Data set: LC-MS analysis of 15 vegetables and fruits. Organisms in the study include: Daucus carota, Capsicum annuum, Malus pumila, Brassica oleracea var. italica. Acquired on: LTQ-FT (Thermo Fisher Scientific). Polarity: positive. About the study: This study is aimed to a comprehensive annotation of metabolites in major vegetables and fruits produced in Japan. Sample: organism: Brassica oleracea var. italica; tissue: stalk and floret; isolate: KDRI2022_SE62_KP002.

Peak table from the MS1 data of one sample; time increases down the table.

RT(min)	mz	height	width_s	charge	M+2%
99.82	645.592	1.7e4	56	-	-
99.82	845.073	7.6e3	34	-	-
99.89	595.158	2.1e4	92	-	-
99.89	655.270	1.6e4	37	-	-
99.89	578.128	1.5e4	86	-	-
99.89	430.320	7.6e3	37	-	-
99.94	789.574	1.5e4	34	-	-
99.94	1038.268	9.3e3	31	-	-
99.94	634.119	8.1e3	40	-	-
99.99	263.237	5.4e4	20	-	-
99.99	663.539	4.4e4	16	1	-
99.99	355.070	3.1e4	138	-	-
99.99	512.416	2.8e4	24	-	-
99.99	577.127	2.5e4	127	-	-
99.99	579.125	1.2e4	64	-	-
99.99	1076.308	1.0e4	25	-	-
100.06	961.844	1.0e5	20	1	33
100.06	337.274	9.1e4	20	1	-
100.06	727.534	2.7e4	17	-	-
100.06	495.390	1.6e4	20	-	-
100.06	484.401	1.3e4	101	-	-
100.16	593.158	5.5e4	145	1	-
100.16	310.310	2.3e4	102	-	-
100.16	526.432	1.7e4	42	-	-
100.16	658.513	1.4e4	32	-	-
100.16	625.447	1.3e4	28	-	-
100.23	282.279	1.3e5	119	-	-
100.23	970.613	1.3e5	27	1	18
100.23	600.412	6.1e4	27	1	-
100.23	773.521	5.9e4	24	-	-
100.23	611.468	5.7e4	27	1	-
100.23	550.372	5.1e4	12	-	-
100.23	468.389	4.0e4	14	-	-
100.23	991.545	3.1e4	18	-	-
100.23	1086.330	2.8e4	52	-	-
100.23	359.327	2.6e4	24	-	-
100.23	482.406	2.6e4	18	-	-
100.23	583.417	2.2e4	18	-	-
100.23	350.270	1.4e4	21	-	-
100.23	328.321	1.3e4	45	-	-
100.23	524.302	1.2e4	32	-	-
100.35	476.277	1.1e5	66	1	-
100.35	1072.312	4.0e4	178	1	100
100.35	1088.329	2.6e4	37	-	-
100.35	609.531	1.5e4	40	-	-
100.35	650.466	1.5e4	44	-	-
100.39	652.478	3.1e4	17	-	-
100.39	438.380	2.7e4	18	-	-
100.39	657.337	2.0e4	41	-	-
100.39	480.286	1.3e4	48	-	-
100.45	657.568	1.1e5	17	-	-
100.45	328.285	1.1e5	40	1	-
100.45	677.019	8.8e4	298	-	-
100.45	675.748	7.7e4	139	-	-
100.45	1087.861	7.1e4	21	1	-
100.45	698.217	7.1e4	21	1	59
100.45	612.645	6.8e4	108	-	-
100.45	631.113	6.7e4	72	1	55
100.45	750.202	6.3e4	108	-	-
100.45	747.085	5.2e4	59	-	-
100.45	345.282	4.7e4	41	-	-
100.45	671.961	4.5e4	35	-	-
100.45	1286.174	4.4e4	27	-	-
100.45	737.231	3.7e4	84	1	51
100.45	846.071	3.3e4	41	-	-
100.45	663.453	3.0e4	26	-	-
100.45	959.677	2.9e4	39	-	-
100.45	283.282	2.9e4	78	-	-
100.45	1124.119	2.8e4	41	-	-
100.45	653.485	2.2e4	29	-	-
100.45	412.256	1.9e4	48	-	-
100.45	702.213	1.8e4	38	-	-
100.45	426.292	1.3e4	17	-	-
100.52	367.263	9.3e4	12	-	-
100.52	619.435	9.2e4	12	-	-
100.52	614.738	8.2e4	169	-	-
100.52	673.219	8.2e4	179	-	-
100.52	279.232	6.1e4	15	-	-
100.52	672.425	5.4e4	33	1	-
100.52	775.566	5.4e4	30	1	-
100.52	955.865	4.9e4	14	-	-
100.52	962.241	4.0e4	62	-	-
100.52	610.565	3.8e4	47	-	-
100.52	349.253	3.6e4	17	-	-
100.52	338.342	3.4e4	22	-	-
100.52	602.426	3.0e4	21	-	-
100.52	613.689	2.6e4	48	-	-
100.52	967.411	2.5e4	152	-	-
100.52	839.168	2.5e4	42	-	-
100.52	484.403	2.4e4	21	-	-
100.52	751.768	2.2e4	22	-	-
100.52	496.341	2.1e4	31	-	-
100.52	253.085	2.1e4	17	-	-
100.52	343.267	1.7e4	41	-	-
100.52	391.284	1.5e4	72	-	-
100.52	283.264	1.5e4	85	-	-
100.64	350.326	2.8e4	16	-	-
100.64	364.343	1.8e4	26	-	-
100.64	392.226	9.6e3	29	-	-
100.73	961.847	1.2e5	16	1	-
100.73	466.272	1.2e4	40	-	-
100.80	355.285	4.7e4	18	-	-
100.80	1075.305	2.9e4	34	-	-
100.80	249.206	2.5e4	294	-	-
100.80	450.270	1.3e4	52	-	-
100.80	408.219	1.2e4	42	-	-
100.84	579.261	1.1e5	13	-	-
100.84	614.480	3.4e4	37	-	-
100.84	428.337	2.1e4	150	-	-
100.84	408.277	1.3e4	45	-	-
100.88	584.413	3.9e4	18	-	-
100.88	594.160	1.7e4	45	-	-
100.88	524.300	1.1e4	27	-	-
100.88	496.425	1.0e4	29	-	-
100.95	496.365	7.2e4	15	-	-
100.95	570.460	4.2e4	39	-	-
100.95	1088.321	2.1e4	35	-	-
100.95	427.379	1.7e4	17	-	-
100.95	468.284	1.3e4	47	-	-
100.95	438.264	8.3e3	23	-	-
101.02	619.434	1.0e5	17	-	-
101.02	968.592	4.4e4	29	1	-
101.02	674.480	3.7e4	81	-	-
101.02	617.425	2.3e4	23	-	-
101.02	700.202	2.1e4	32	-	-
101.02	542.317	1.6e4	41	-	-
101.09	526.432	5.2e4	73	-	-
101.09	968.606	4.4e4	30	1	-
101.09	613.269	3.6e4	19	-	-
101.09	601.420	2.9e4	56	-	-
101.09	438.379	2.4e4	41	-	-
101.09	198.185	2.1e4	91	-	-
101.09	688.184	1.3e4	32	-	-
101.17	510.290	1.4e4	36	-	-
101.17	698.223	1.2e4	30	-	-
101.17	526.316	1.0e4	45	-	-
101.26	377.325	1.9e4	90	-	-
101.26	662.443	1.6e4	47	-	-
101.26	627.463	1.2e4	41	-	-
101.34	623.290	8.6e4	11	-	-
101.34	650.464	3.7e4	13	-	-
101.34	847.060	1.8e4	21	-	-
101.34	642.580	1.5e4	33	-	-
101.34	483.405	1.3e4	32	-	-
101.39	780.526	1.2e5	21	1	-
101.39	745.491	8.7e4	19	1	-
101.39	583.438	6.4e4	16	1	-
101.39	436.308	4.0e4	9	-	-
101.39	964.817	2.9e4	44	-	-
101.39	678.492	2.2e4	24	-	-
101.44	392.271	2.7e4	11	-	-
101.44	678.502	2.1e4	68	-	-
101.44	1073.294	1.9e4	24	-	-
101.44	751.772	1.9e4	31	-	-
101.44	620.431	1.7e4	15	-	-
101.44	939.870	1.5e4	21	-	-
101.44	633.103	1.1e4	22	-	-
101.48	705.565	7.7e4	14	1	-
101.48	484.271	1.2e4	22	-	-
101.48	343.267	9.4e3	21	-	-
101.52	580.437	9.1e4	15	1	-
101.52	619.482	5.2e4	11	-	-
101.52	929.748	4.3e4	11	-	-
101.52	910.727	3.4e4	15	-	-
101.52	1124.111	1.9e4	19	-	-
101.52	736.626	1.7e4	34	-	-
101.52	500.267	1.0e4	28	-	-
101.57	962.243	2.6e4	52	-	-
101.57	959.683	2.4e4	85	-	-
101.57	428.340	1.1e4	33	-	-
101.63	609.271	1.8e4	13	-	-
101.63	602.422	1.1e4	13	-	-
101.69	527.436	1.4e4	51	-	-
101.69	422.239	1.2e4	90	-	-
101.73	336.326	6.2e4	17	-	-
101.77	393.279	1.1e5	13	1	-
101.77	705.565	5.7e4	16	1	-
101.77	824.556	4.1e4	28	1	-
101.77	392.271	3.7e4	13	-	-
101.77	484.402	1.9e4	134	-	-
101.77	391.286	1.3e4	77	-	-
101.77	527.430	1.1e4	23	-	-
101.81	533.348	3.6e4	13	-	-
101.81	325.238	3.2e4	13	-	-
101.81	568.379	2.5e4	13	-	-
101.81	686.181	2.3e4	26	1	-
101.81	657.570	1.8e4	52	-	-
101.81	702.214	1.2e4	23	-	-
101.86	496.364	5.0e4	13	-	-
101.86	1088.642	4.7e4	20	1	29
101.86	482.405	3.8e4	19	-	-
101.86	1286.165	1.6e4	18	-	-
101.90	595.254	2.7e4	12	-	-
101.90	496.421	1.8e4	18	-	-
101.90	538.540	1.4e4	12	-	-
101.90	494.296	1.3e4	52	-	-
101.90	452.397	1.1e4	21	-	-
101.96	450.265	1.5e4	30	-	-
102.01	300.290	1.1e5	16	-	-
102.01	680.515	4.3e4	41	-	-
102.01	655.582	2.8e4	67	-	-
102.01	954.851	2.1e4	35	-	-
102.01	337.238	1.9e4	13	-	-
102.01	508.310	1.2e4	22	-	-
102.07	583.438	7.1e4	23	1	-
102.07	745.491	5.6e4	13	-	-
102.07	360.257	5.4e4	13	-	-
102.07	637.266	4.7e4	13	-	-
102.07	1252.147	2.4e4	40	-	-
102.12	780.527	1.3e5	23	1	14
102.12	639.281	3.9e4	40	-	-
102.12	801.454	2.5e4	20	-	-
102.12	642.571	1.7e4	46	-	-
102.12	746.482	1.6e4	19	-	-
102.12	480.283	1.5e4	19	-	-
102.17	655.276	1.1e5	13	1	-
102.17	1120.618	2.2e4	22	-	-
102.17	681.515	2.0e4	35	-	-
102.17	619.431	1.9e4	42	-	-
102.17	452.280	1.6e4	52	-	-
102.17	496.279	1.5e4	52	-	-
102.17	408.258	1.4e4	29	-	-
102.17	408.366	1.2e4	29	-	-
102.17	520.309	1.0e4	33	-	-
102.22	761.485	2.4e4	16	-	-
102.22	436.309	1.9e4	15	-	-
102.22	364.340	1.5e4	67	-	-
102.22	572.337	1.2e4	19	-	-
102.22	646.590	1.2e4	27	-	-
102.28	778.508	5.5e4	17	1	-
102.28	616.386	1.7e4	13	-	-
102.28	462.271	1.3e4	20	-	-
102.32	650.462	2.6e4	29	-	-
102.32	664.481	2.0e4	26	-	-
102.32	438.270	1.3e4	33	-	-
102.35	618.423	3.5e4	40	-	-
102.35	964.829	3.0e4	113	-	-
102.35	678.492	2.7e4	10	-	-
102.39	625.555	3.3e4	13	-	-
102.39	822.539	1.3e4	32	-	-
102.44	542.261	1.5e4	17	-	-
102.44	434.275	1.1e4	19	-	-
102.50	843.095	4.0e4	40	-	-
102.50	401.285	3.5e4	19	-	-
102.50	418.285	2.9e4	19	-	-
102.50	496.275	1.4e4	20	-	-
102.50	632.345	1.3e4	19	-	-
102.50	478.265	1.3e4	16	-	-
102.50	436.255	1.3e4	45	-	-
102.57	599.412	2.0e4	25	-	-
102.57	524.304	1.6e4	56	-	-
102.57	510.292	1.2e4	43	-	-
102.57	239.211	9.6e3	30	-	-
102.63	606.248	6.4e4	19	-	-
102.63	253.087	9.9e3	39	-	-
102.68	778.510	6.3e4	12	-	-
102.68	694.500	2.7e4	15	-	-
102.68	612.443	1.7e4	17	-	-
102.68	420.260	1.2e4	39	-	-
102.68	556.263	1.1e4	25	-	-
102.68	392.231	9.4e3	29	-	-
102.71	601.422	8.2e4	20	-	-
102.71	554.177	7.6e4	15	-	-
102.71	519.139	7.1e4	14	-	-
102.71	645.592	6.0e4	29	-	-
102.71	568.192	5.6e4	12	-	-
102.71	371.101	4.4e4	15	-	-
102.71	537.535	3.8e4	91	-	-
102.71	1286.163	3.5e4	32	-	-
102.71	959.670	2.5e4	25	-	-
102.71	847.066	2.4e4	31	-	-
102.71	839.161	1.8e4	79	-	-
102.71	678.503	1.6e4	16	-	-
102.71	642.564	1.4e4	39	-	-
102.76	352.321	9.2e4	17	-	-
102.76	397.277	7.5e4	14	-	-
102.76	709.565	6.3e4	11	-	-
102.76	612.644	5.7e4	178	-	-
102.76	750.202	5.5e4	151	-	-
102.76	638.587	4.6e4	11	-	-
102.76	747.087	4.6e4	92	-	-
102.76	592.419	4.4e4	14	-	-
102.76	1286.184	4.0e4	14	1	70
102.76	671.963	3.8e4	75	-	-
102.76	428.316	3.1e4	14	-	-
102.76	615.790	3.1e4	46	-	-
102.76	604.403	3.0e4	35	-	-
102.76	578.400	2.7e4	12	-	-
102.76	954.865	2.7e4	65	-	-
102.76	650.626	2.3e4	41	-	-
102.76	670.707	2.3e4	39	-	-
102.76	562.948	2.0e4	25	-	-
102.76	617.413	1.9e4	46	-	-
102.76	694.630	1.8e4	28	-	-
102.76	846.069	1.7e4	157	-	-
102.76	676.465	1.5e4	36	-	-
102.82	602.431	8.3e4	12	1	-
102.82	609.451	3.8e4	25	-	-
102.82	267.268	2.1e4	14	-	-
102.82	480.281	1.8e4	42	-	-
102.82	528.300	1.8e4	64	-	-
102.82	464.285	1.7e4	164	-	-
102.82	454.264	1.2e4	76	-	-
102.82	372.331	1.2e4	28	-	-
102.82	564.886	1.1e4	22	-	-
102.86	339.253	7.8e4	13	-	-
102.86	634.466	2.4e4	21	-	-
102.86	616.401	2.1e4	25	-	-
102.86	522.321	1.6e4	46	-	-
102.86	404.230	1.1e4	23	-	-
102.91	623.289	8.5e4	13	-	-
102.98	412.255	2.5e4	123	-	-
102.98	422.239	1.6e4	111	-	-
102.98	506.301	1.6e4	110	-	-
103.04	607.476	2.9e4	12	-	-
103.04	563.269	2.6e4	14	-	-
103.04	426.270	1.4e4	28	-	-
103.04	695.495	1.3e4	46	-	-
103.04	390.251	1.2e4	30	-	-
103.10	428.251	1.6e4	52	-	-
103.10	582.354	1.6e4	45	-	-
103.10	663.451	1.5e4	35	-	-
103.14	625.559	6.8e4	13	1	-
103.14	536.306	1.4e4	24	-	-
103.19	486.294	2.0e4	30	-	-
103.19	538.323	1.6e4	161	-	-
103.19	550.327	1.2e4	16	-	-
103.22	466.266	1.9e4	94	-	-
103.27	938.289	9.1e4	46	1	81
103.27	558.309	1.5e4	42	-	-
103.27	611.605	1.5e4	21	-	-
103.27	943.300	1.4e4	13	-	-
103.27	952.838	1.4e4	31	-	-
103.27	536.313	1.2e4	33	-	-
103.27	566.350	1.1e4	18	-	-
103.31	924.273	7.4e4	38	-	-
103.31	925.273	6.9e4	35	1	46
103.31	967.406	2.0e4	13	-	-
103.31	426.234	1.3e4	48	-	-
103.31	392.226	1.2e4	79	-	-
103.31	476.284	1.2e4	15	-	-
103.31	749.428	1.1e4	27	-	-
103.31	572.329	1.0e4	26	-	-
103.31	350.218	8.8e3	38	-	-
103.37	639.404	1.2e5	21	1	-
103.37	655.373	6.6e4	21	1	-
103.37	633.415	4.4e4	52	-	-
103.37	938.879	1.8e4	33	-	-
103.37	672.369	1.5e4	23	-	-
103.37	670.705	1.3e4	21	-	-
103.43	606.472	7.6e4	13	-	-
103.43	571.437	3.0e4	13	-	-
103.43	526.321	2.0e4	35	-	-
103.43	520.315	1.9e4	35	-	-
103.43	404.268	9.6e3	29	-	-
103.49	524.395	4.3e4	15	-	-
103.49	440.248	2.1e4	137	-	-
103.49	669.613	1.2e4	15	-	-
103.49	448.286	1.2e4	28	-	-
103.52	625.268	5.1e4	11	-	-
103.52	648.474	2.3e4	49	-	-
103.52	655.575	2.2e4	56	-	-
103.52	847.066	1.5e4	20	-	-
103.52	620.361	9.3e3	24	-	-
103.57	780.527	3.4e4	29	1	-
103.57	423.311	1.8e4	11	-	-
103.57	452.396	1.8e4	11	-	-
103.57	470.291	1.3e4	22	-	-
103.57	392.265	9.7e3	39	-	-
103.57	628.348	9.6e3	21	-	-
103.57	380.228	7.1e3	34	-	-
103.62	634.470	2.3e4	22	-	-
103.62	466.412	1.4e4	20	-	-
103.62	494.294	1.4e4	25	-	-
103.67	603.428	3.4e4	37	-	-
103.67	610.568	2.3e4	44	-	-
103.73	703.264	7.6e4	16	-	-
103.73	607.252	3.8e4	27	1	-
103.73	581.402	2.5e4	13	-	-
103.73	464.279	1.9e4	25	-	-
103.73	406.244	1.8e4	77	-	-
103.73	470.421	1.1e4	29	-	-
103.73	639.571	1.1e4	22	-	-
103.78	424.255	2.3e4	157	-	-
103.78	1014.309	1.8e4	28	-	-
103.78	550.321	1.4e4	36	-	-
103.78	588.487	1.3e4	18	-	-
103.78	628.514	8.9e3	46	-	-
103.83	356.316	2.2e4	48	-	-
103.83	554.318	1.6e4	132	-	-
103.83	598.349	1.6e4	79	-	-
103.83	510.293	1.5e4	32	-	-
103.83	512.303	1.4e4	18	-	-
103.83	1074.306	1.3e4	74	-	-
103.86	692.509	2.7e4	18	-	-
103.86	542.318	2.1e4	186	-	-
103.86	1012.299	2.1e4	25	-	-
103.86	464.286	1.8e4	15	-	-
103.86	678.497	1.5e4	22	-	-
103.86	558.309	1.2e4	18	-	-
